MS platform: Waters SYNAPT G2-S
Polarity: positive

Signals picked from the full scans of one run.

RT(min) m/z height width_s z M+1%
7.18 103.055 2.2e3 45 - -
7.18 185.133 2.0e3 87 - -
7.18 265.121 1.7e3 26 - -
7.18 243.138 1.0e3 21 - -
7.24 393.138 3.8e3 26 - -
7.24 467.225 3.6e3 21 - -
7.24 439.089 3.4e3 21 - -
7.24 260.094 3.3e3 17 - -
7.24 823.249 3.1e3 17 - -
7.24 441.085 1.7e3 21 - -
7.24 262.090 1.2e3 17 - -
7.24 319.227 9.0e2 37 - -
7.30 523.286 2.8e3 25 - -
7.30 172.976 2.4e3 33 - -
7.30 443.108 2.0e3 25 - -
7.30 366.263 1.8e3 12 - -
7.30 271.242 4.7e2 29 - -
7.38 279.232 3.8e3 20 - -
7.38 437.252 2.5e3 25 - -
7.38 495.254 1.9e3 17 1 39
7.38 635.375 1.3e3 21 - -
7.38 249.148 4.5e2 17 - -
7.44 419.203 3.6e3 17 - -
7.44 469.238 2.0e3 32 - -
7.44 271.189 1.8e3 20 - -
7.44 346.206 1.7e3 21 - -
7.44 371.164 9.3e2 12 - -
7.44 457.277 9.2e2 21 - -
7.44 435.177 3.9e2 20 - -
7.52 507.257 1.2e3 12 - -
7.52 464.281 6.7e2 16 - -
7.52 245.227 3.6e2 16 - -
7.58 405.224 2.4e3 20 - -
7.58 149.023 1.2e3 20 - -
7.58 309.204 8.8e2 20 - -
7.58 347.220 4.6e2 28 - -
7.65 433.183 2.7e3 12 - -
7.65 493.277 2.7e3 15 1 29
7.65 537.303 1.9e3 28 - -
7.65 497.268 7.0e2 36 - -
